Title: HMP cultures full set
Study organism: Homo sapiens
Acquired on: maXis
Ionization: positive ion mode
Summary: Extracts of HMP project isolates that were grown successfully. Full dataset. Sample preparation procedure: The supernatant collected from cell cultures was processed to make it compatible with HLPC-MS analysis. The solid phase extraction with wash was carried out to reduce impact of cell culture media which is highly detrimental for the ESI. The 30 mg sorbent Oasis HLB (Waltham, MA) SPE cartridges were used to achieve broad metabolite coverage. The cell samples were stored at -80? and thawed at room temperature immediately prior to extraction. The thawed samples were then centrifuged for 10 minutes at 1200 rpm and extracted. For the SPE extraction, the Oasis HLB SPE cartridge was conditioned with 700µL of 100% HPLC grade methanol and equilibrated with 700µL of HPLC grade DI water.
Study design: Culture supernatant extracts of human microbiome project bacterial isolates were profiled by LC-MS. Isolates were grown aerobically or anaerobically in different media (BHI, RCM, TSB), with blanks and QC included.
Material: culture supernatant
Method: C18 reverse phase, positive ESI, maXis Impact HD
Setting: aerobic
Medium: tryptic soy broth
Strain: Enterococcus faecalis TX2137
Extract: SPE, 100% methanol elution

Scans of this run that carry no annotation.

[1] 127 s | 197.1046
86.0786|3
98.0405|7
124.0946|6
126.0607|4
136.0820|3
141.1208|5
142.0685|3
142.1178|4
144.9563|5
151.9577|2
154.0528|11
169.1118|3
173.0308|13
174.9728|3
197.1049|100

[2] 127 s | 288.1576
86.0784|100
87.0827|5
118.0638|7
129.0813|16
132.0780|3
143.0956|6
157.0745|6
171.0886|24
175.0834|19
288.1560|10

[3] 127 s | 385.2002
86.0784|8
169.1094|14
183.1257|13
189.0976|10
197.1038|38
198.1073|5
211.1199|15
286.1418|100
287.1459|13
288.1485|4
310.1759|7
385.2010|63

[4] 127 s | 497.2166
86.0776|4
127.0652|20
133.0385|5
155.0584|30
168.0260|3
171.0906|3
230.0846|100
231.0837|13
268.1348|10
288.1534|3
393.1388|3
497.2096|13

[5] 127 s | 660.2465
84.0253|13
130.0300|19
133.0411|13
241.0515|11
244.0995|22
249.0658|11
258.0764|17
260.0820|14
276.0893|14
278.0850|23
288.1634|22
306.0804|32
374.0816|10
391.1026|12
391.1596|15
419.1551|25
513.2236|14
547.1949|13
643.2329|20
657.2434|25
658.2534|13
660.2427|100

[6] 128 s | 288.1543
86.0774|100
87.0804|5
118.0651|9
129.0792|7
143.0939|4
171.0875|26
175.0820|28
288.1544|10

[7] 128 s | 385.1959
86.0776|10
126.0335|5
169.1076|32
183.1226|23
189.0978|8
197.1002|29
198.1051|4
211.1135|13
286.1384|100
287.1427|12
310.1759|5
385.1972|56

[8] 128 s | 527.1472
84.0264|21
84.0605|34
86.0762|57
110.0513|16
129.0796|33
155.0921|16
187.0743|16
201.0931|100
203.0704|33
210.0619|22
229.0855|62
233.0046|16
244.0976|28
266.1137|22
298.1042|25
299.0570|25
312.1151|25
332.1006|19
429.1780|69
430.1821|34
432.1536|17
527.1476|28

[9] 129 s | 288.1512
86.0764|100
87.0796|6
118.0634|7
129.0786|5
143.0935|6
171.0854|26
175.0798|33
288.1510|11

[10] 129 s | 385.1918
86.0775|8
110.0484|11
155.0627|7
169.1058|11
170.1110|3
183.1202|18
189.0918|13
197.0993|39
198.0981|5
211.1125|8
217.0843|4
229.1188|9
266.0843|5
286.1357|100
287.1406|9
310.1703|12
334.0878|4
363.1291|6
383.1793|6
385.1934|73

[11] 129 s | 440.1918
86.0734|14
116.0481|27
129.0404|15
129.0791|14
141.0785|15
167.0547|27
183.1200|15
184.0775|17
196.0336|30
210.0817|17
211.1056|17
212.0774|23
213.0551|34
213.0928|60
227.0669|21
230.0762|23
244.0927|14
325.1366|18
326.1195|17
327.1220|53
343.0710|14
440.1882|100

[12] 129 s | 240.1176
81.0242|10
84.0602|14
86.0757|100
87.0793|11
110.0282|11
110.0495|70
115.0622|11
120.0524|10
132.0722|11
156.0509|10
166.0354|38
172.9251|10
189.0381|15
190.1053|11
195.9705|15
203.0806|10
205.0721|10
217.1209|23
223.1207|14
228.0346|11
234.0927|22
235.0840|19

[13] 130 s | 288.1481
86.0755|100
87.0783|5
118.0630|7
143.0904|5
171.0837|26
175.0779|28
288.1482|10

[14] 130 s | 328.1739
84.0614|3
86.0761|74
87.0802|4
116.0464|100
183.1197|10
185.1346|77
186.1347|16
195.0848|5
211.1082|14
213.1238|44
214.1263|7
229.1191|11
303.0186|5

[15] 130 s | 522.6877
84.0233|14
84.0617|23
86.0760|71
101.0453|12
102.0319|15
129.0766|31
131.0924|16
148.0332|38
157.0722|14
235.0508|34
240.1001|10
245.0395|18
314.0829|19
332.0937|100
333.0993|16
356.1338|14
391.6624|13
392.1687|10
472.1702|17
505.6751|10
514.1754|11
522.6877|13

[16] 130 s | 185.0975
86.0766|24
87.0789|1
93.9341|2
98.0377|2
98.9499|1
112.0894|22
114.0682|13
116.0406|1
116.9275|2
118.9129|1
129.0474|2
131.9392|1
133.9509|2
140.0810|20
140.8617|1
141.0871|1
152.0145|2
157.1047|10
160.9404|3
163.0863|2
168.9983|2
185.0973|100

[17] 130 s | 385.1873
84.0234|16
86.0762|14
101.0490|30
110.0483|100
155.0638|38
183.1187|17
199.0743|14
207.0931|15
211.1137|11
217.0821|31
229.1184|33
235.0825|11
237.0905|10
249.0596|12
259.0955|23
266.0840|37
286.1325|61
296.1143|18
315.1050|43
363.1247|85
383.1718|23
385.1882|29

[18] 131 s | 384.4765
84.0228|28
86.0736|22
101.0473|31
110.0469|96
155.0638|47
183.1173|16
199.0744|11
207.0877|12
217.0808|48
229.1158|29
235.0804|24
237.0847|10
248.0711|9
249.0552|23
259.0917|26
266.0795|51
270.7735|20
286.1288|18
296.1111|30
314.1183|14
315.1020|55
363.1208|100

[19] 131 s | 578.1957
110.0466|27
120.0219|39
148.0139|24
155.0625|25
185.0600|19
217.0823|25
229.1157|42
235.0795|17
266.0798|31
314.1207|100
315.1230|16
332.0748|15
350.0808|49
363.1194|16
376.1295|39
405.6630|11
419.6530|21
420.1570|12
468.1713|16
575.1909|25
576.2088|60
578.1966|31

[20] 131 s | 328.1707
84.0250|3
86.0733|43
104.0290|11
110.0476|4
116.0457|100
117.0498|8
175.0560|7
183.1159|21
184.1169|5
185.1308|63
186.1290|5
211.1087|18
212.1079|4
213.1232|42
214.1264|5
229.1175|13
300.9817|4

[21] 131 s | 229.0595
125.0431|9
181.0628|100
182.0641|10
229.0584|12

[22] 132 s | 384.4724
84.0218|27
86.0732|28
101.0473|27
110.0455|100
155.0616|39
183.1144|21
199.0714|11
207.0871|15
217.0779|33
235.0774|14
237.0827|15
249.0535|10
252.1244|8
259.0911|27
266.0777|29
270.7695|15
296.1131|18
301.1021|9
314.1195|14
315.0995|40
349.1203|8
363.1167|92

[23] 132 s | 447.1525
86.0729|72
98.0374|10
104.0290|23
129.0771|9
143.0867|8
170.0854|12
183.1144|23
211.1088|12
212.0951|10
229.0600|30
247.0679|10
261.0775|9
301.0862|9
315.0959|12
316.1329|73
342.1281|38
343.1292|20
366.1393|51
378.1392|29
396.1374|17
432.1673|17
447.1493|100

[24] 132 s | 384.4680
84.0210|27
86.0721|26
101.0447|27
102.0286|20
110.0447|77
155.0594|27
167.0466|26
183.1121|15
185.0533|11
195.0385|19
196.0226|25
217.0791|54
237.0798|13
244.1188|77
259.0274|19
259.0875|25
266.0736|35
270.7656|13
296.1070|32
314.1136|17
315.0944|62
363.1118|100

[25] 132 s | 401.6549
84.0572|46
85.0597|5
101.0827|5
115.0599|6
129.0729|17
130.0208|14
136.0440|24
147.0451|30
155.0862|4
181.0978|6
183.1116|5
200.1006|4
227.0583|16
233.0854|9
244.0833|100
245.0844|9
261.0749|12
281.1409|6
282.1285|7
299.1543|28
300.1529|5
396.1862|12

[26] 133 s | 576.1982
101.0449|8
110.0443|19
120.0528|17
155.0604|30
166.0269|9
213.0853|9
217.0764|33
226.0771|8
235.0749|18
245.0796|11
249.0544|12
266.0735|29
314.1134|100
315.1136|13
331.1013|24
350.0746|10
363.1167|17
405.6549|11
428.1364|23
468.1615|17
573.2094|8
576.1959|41

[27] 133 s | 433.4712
84.0206|19
86.0723|13
101.0452|9
110.0448|26
138.0344|10
165.0436|17
176.0449|12
199.0692|14
203.0558|12
204.0380|9
207.0779|10
217.0762|41
221.0615|14
278.0918|12
285.0491|12
296.1071|17
310.0862|16
314.1118|12
363.1142|10
374.1003|8
388.1003|100
427.8096|12

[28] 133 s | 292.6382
84.0212|34
84.0546|23
86.0728|100
102.0239|15
114.0600|11
129.0710|93
130.0185|16
175.0713|16
177.0649|11
181.9931|13
199.0331|11
206.1177|12
221.0672|12
227.0539|13
228.1317|13
242.1372|15
244.0829|98
245.0836|14
246.1087|11
271.0438|11
282.0681|11
288.1454|12

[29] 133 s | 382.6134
84.0196|13
84.0566|12
102.0286|16
110.0436|11
129.0715|10
130.0554|8
147.0797|14
167.0454|38
178.0124|10
185.0527|13
195.0357|23
196.0201|36
213.0434|8
217.0878|20
244.1167|100
245.0798|7
245.1201|12
259.0237|30
277.0329|9
315.0896|10
342.1171|10
363.1079|14

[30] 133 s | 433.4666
84.0213|21
84.0611|10
86.0723|21
95.0344|9
101.0442|27
110.0438|41
166.0267|14
183.1139|18
193.0667|11
217.0755|50
221.0594|26
235.0764|13
285.0463|19
296.1023|17
314.1119|18
324.0729|16
345.1017|10
349.0963|14
374.0988|20
388.0947|100
389.0975|11
413.0783|14

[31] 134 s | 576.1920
110.0441|35
120.0509|31
126.0246|12
155.0576|24
213.0778|15
216.0548|10
217.0772|41
235.0709|10
245.0802|51
249.0479|13
266.0739|22
314.1100|100
315.1130|29
331.0976|31
363.1082|17
420.1439|12
428.1320|53
429.1304|10
468.1570|12
470.1530|11
524.2042|10
576.1871|67

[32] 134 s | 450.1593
86.0708|19
87.0748|10
98.0682|8
110.0413|9
128.0743|8
164.0709|16
194.0795|10
195.0730|11
212.0841|9
217.0751|11
230.0922|24
253.0673|18
366.1321|100
367.1336|12
378.1304|31
379.1322|10
380.1278|11
396.1385|39
397.1369|10
414.1430|13
432.1560|18
450.1570|14

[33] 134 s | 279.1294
84.0203|6
84.0551|28
86.0693|16
116.0401|100
117.0483|7
129.0697|34
130.0731|4
155.0458|3
183.1077|3
185.1257|4
197.1264|5
199.1164|3
208.1120|7
212.0940|6
213.1190|3
230.0978|26
231.1068|12
244.0835|4
253.0728|3
256.1141|7
270.1258|5
271.1262|4

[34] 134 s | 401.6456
84.0187|16
84.0551|53
86.0708|36
91.0269|11
119.0205|10
129.0693|27
130.0204|11
136.0427|64
147.0100|9
147.0418|39
148.0366|9
171.0748|9
181.0921|10
185.0876|19
185.1249|9
213.0750|18
219.0885|13
244.0778|100
245.0789|10
299.1448|23
391.1133|11
396.1780|18

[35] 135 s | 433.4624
86.0707|65
101.0422|22
110.0416|43
120.0492|20
129.0707|26
157.0960|15
191.0444|17
208.0580|14
211.0985|20
217.0719|31
219.0720|15
244.0814|25
258.1058|15
263.0825|17
268.0852|17
285.0427|19
310.0847|19
319.7636|22
388.0880|100
389.0990|26
394.0238|15
427.4560|25

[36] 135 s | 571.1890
213.0396|3
215.0902|10
230.0624|100
231.0652|12
243.0798|12
329.1112|8
342.1298|5
571.1865|5

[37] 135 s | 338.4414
84.0166|7
84.0540|47
86.0709|9
104.0222|10
110.0413|97
116.0380|7
120.0478|18
129.0693|30
130.0522|19
147.0775|23
155.0529|10
184.0623|9
217.0850|15
226.0758|19
226.1034|7
240.0738|21
244.1128|100
245.1129|15
266.1039|9
274.0916|7
298.0890|12
312.0858|13

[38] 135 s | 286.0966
84.0197|23
86.0694|100
87.0308|15
102.0279|30
106.0207|26
110.0398|17
115.0145|15
120.0512|40
122.0732|12
129.0313|15
129.0690|21
130.0276|38
133.0268|15
157.0593|18
175.0743|19
187.0607|15
198.0391|15
213.0420|62
215.0929|46
230.0733|15
243.0785|36
257.1132|13

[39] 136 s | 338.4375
84.0540|30
104.0225|11
110.0399|60
115.0546|8
120.0481|13
129.0679|17
130.0518|11
147.0746|24
184.0656|7
198.0580|7
217.0819|14
226.0745|26
226.0983|7
240.0692|12
244.1086|100
245.0715|15
245.1106|14
250.0733|7
266.0983|10
274.0911|11
298.0882|10
312.0813|12

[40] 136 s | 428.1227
84.0176|24
86.0691|34
101.0411|29
104.0212|12
110.0394|47
155.0527|12
166.0209|20
183.1048|17
199.0604|12
211.0935|14
217.0676|50
241.0556|15
266.0632|12
269.0453|40
296.0953|24
302.0747|13
314.1003|21
316.1144|11
363.0941|11
380.0862|100
381.0854|11
397.0749|19

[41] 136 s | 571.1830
84.0157|4
86.0683|8
110.0403|5
120.0475|8
170.0738|4
213.0370|11
213.1075|4
215.0877|24
217.0684|7
230.0601|100
231.0634|9
235.0682|5
243.0794|14
245.0719|12
314.0994|12
329.1080|9
331.0902|10
342.1253|10
428.1183|14
568.1470|4
569.1448|4
571.1874|9

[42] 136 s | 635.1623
84.0177|7
118.0526|11
119.0154|6
136.0405|100
137.0441|13
167.0408|6
181.0532|46
182.0566|5
202.0364|8
209.0425|11
215.0880|75
216.0900|10
241.0273|5
244.0701|7
258.0214|5
292.0615|46
326.0933|15
344.1054|27
345.1082|10
421.0774|66
422.0834|27
635.1640|29

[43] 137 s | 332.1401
86.0680|72
87.0704|4
118.0484|5
141.0641|4
142.0833|4
169.0905|3
173.0848|7
185.1173|4
187.0966|56
188.0989|3
197.0793|7
201.0716|9
215.0861|74
216.0881|9
219.0799|100
220.0828|11
229.0629|5
263.0771|5
314.1310|7
332.1415|8

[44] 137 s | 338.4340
84.0522|37
86.0680|9
93.0150|8
104.0223|7
110.0389|86
116.0371|10
120.0475|19
129.0664|26
130.0503|21
147.0728|18
155.0503|8
217.0785|13
226.0731|27
226.0996|8
240.0698|11
244.1065|100
245.1100|17
248.0908|10
266.0997|8
274.0862|19
298.0841|15
312.0786|18

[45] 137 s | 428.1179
84.0157|16
86.0677|29
101.0400|17
104.0232|17
110.0394|35
155.0511|16
166.0174|19
183.1026|22
211.0952|23
217.0659|41
221.0516|14
235.0620|17
266.0595|23
269.0413|54
296.0946|15
314.0946|20
316.0689|14
316.1118|21
366.0878|20
380.0831|100
397.0727|15
422.1129|16

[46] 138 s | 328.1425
86.0674|5
169.0878|9
185.1169|4
197.0772|14
229.0965|100
230.0996|12
328.1418|24

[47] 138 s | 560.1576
86.0667|8
140.0312|7
203.0495|22
217.0624|100
218.0657|10
231.0386|26
330.1200|9
344.0972|10

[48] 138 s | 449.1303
86.0675|8
102.0243|3
116.0346|7
120.0427|6
129.0655|4
136.0388|11
143.0781|5
171.0669|5
183.1046|4
215.0843|3
219.0766|3
229.0619|4
279.0651|100
280.0649|12

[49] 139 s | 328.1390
169.0867|9
197.0753|12
229.0939|100
230.0962|10
328.1394|24

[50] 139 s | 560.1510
86.0674|8
140.0292|6
203.0468|23
217.0604|100
218.0634|13
231.0364|21
330.1160|9
344.0948|8

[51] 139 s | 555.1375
86.0667|10
120.0431|3
125.0331|4
167.0352|12
171.0295|8
184.0543|8
185.0477|3
196.0054|22
197.0108|3
201.0680|6
203.0483|6
212.0468|52
213.0312|10
217.0606|31
230.0527|8
231.0375|6
310.0598|5
327.0837|100
328.0846|16
344.0927|3
440.0998|4
555.1320|4

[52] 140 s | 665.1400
86.0652|16
136.0339|20
159.0303|3
183.0622|4
201.0676|18
203.0451|100
204.0498|8
229.0548|50
230.0575|8
244.0614|5
300.0757|34
301.0782|3
366.0680|8
435.1072|24
436.1149|4
463.0970|25
464.0989|10
665.1384|22

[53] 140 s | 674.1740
130.0097|6
136.0345|6
143.0744|5
147.0325|20
171.0626|4
227.0401|5
233.0640|17
244.0623|100
245.0642|11
261.0524|7
268.0940|4
431.1167|5
504.1128|68
505.1153|18
674.1743|20

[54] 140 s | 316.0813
84.0142|6
84.0503|6
104.0179|15
112.0509|9
115.0489|5
120.0442|9
129.0618|9
130.0104|6
140.0355|6
141.0607|6
157.0603|6
183.0730|22
185.0379|6
188.0413|17
195.0223|6
200.0944|19
213.0259|17
227.0476|7
229.0916|24
255.0382|9
272.0616|100
273.0663|11

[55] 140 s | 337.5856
84.0131|5
130.0076|12
136.0325|6
143.0730|68
144.0759|5
147.0305|16
171.0619|17
227.0376|11
233.0615|17
244.0598|100
245.0618|12
261.0499|14
268.0908|5

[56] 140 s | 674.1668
130.0079|6
136.0326|5
143.0739|6
147.0307|19
171.0616|4
227.0376|5
233.0617|14
244.0599|100
245.0630|10
261.0494|7
268.0901|4
431.1103|4
504.1076|66
505.1097|19
674.1660|21

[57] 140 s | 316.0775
84.0128|15
84.0495|11
86.0642|12
104.0155|14
112.0505|20
120.0410|18
125.0659|8
129.0591|18
130.0081|9
140.0390|9
141.0558|10
183.0693|21
183.0943|6
188.0380|14
195.0190|6
200.0912|18
213.0284|7
222.0590|8
227.0529|8
229.0875|28
272.0588|100
273.0585|14

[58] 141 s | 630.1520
120.0410|7
129.0603|19
130.0093|6
147.0297|13
173.0765|3
222.0603|3
227.0440|5
229.0880|3
240.0660|6
244.0594|53
245.0612|6
258.0863|3
272.0579|3
304.0797|3
309.1053|3
329.0921|5
369.0916|4
391.0899|7
529.1525|5
627.1057|4
627.1964|3
630.1519|100

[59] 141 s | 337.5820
84.0118|11
86.0639|4
110.0331|7
120.0385|9
130.0068|22
136.0310|13
143.0719|92
144.0727|4
147.0294|27
171.0601|19
223.0407|4
227.0355|13
233.0587|23
234.0613|4
244.0567|100
245.0580|16
261.0444|18
262.0492|3
268.0874|5

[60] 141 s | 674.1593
130.0066|8
136.0320|4
143.0714|4
147.0295|22
227.0356|6
233.0589|16
244.0570|100
245.0609|12
261.0468|7
268.0853|6
431.1044|4
504.1003|65
505.1056|17
506.1048|3
674.1596|16

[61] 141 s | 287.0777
84.0479|4
98.0218|5
112.0480|14
113.0313|9
116.0310|100
117.0337|11
120.0399|21
121.0415|6
127.0438|16
139.0541|3
140.0338|4
142.0516|28
154.0491|3
155.0307|8
156.0482|6
157.0583|9
169.0529|21
186.0792|24
197.0394|8
214.0654|71
215.0652|6

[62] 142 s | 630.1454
84.0487|3
86.0659|3
120.0413|6
129.0593|19
130.0067|8
146.0345|3
147.0303|10
217.0526|6
227.0368|6
240.0613|8
244.0574|55
245.0600|5
258.0837|3
344.0833|5
369.0860|5
385.1344|3
391.0825|4
529.1472|5
627.0988|3
627.1949|3
628.1942|3
630.1453|100

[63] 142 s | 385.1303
86.0627|4
127.0432|6
155.0308|8
215.0725|100
216.0755|9
268.0849|4
272.0782|34
273.0810|4
385.1300|12
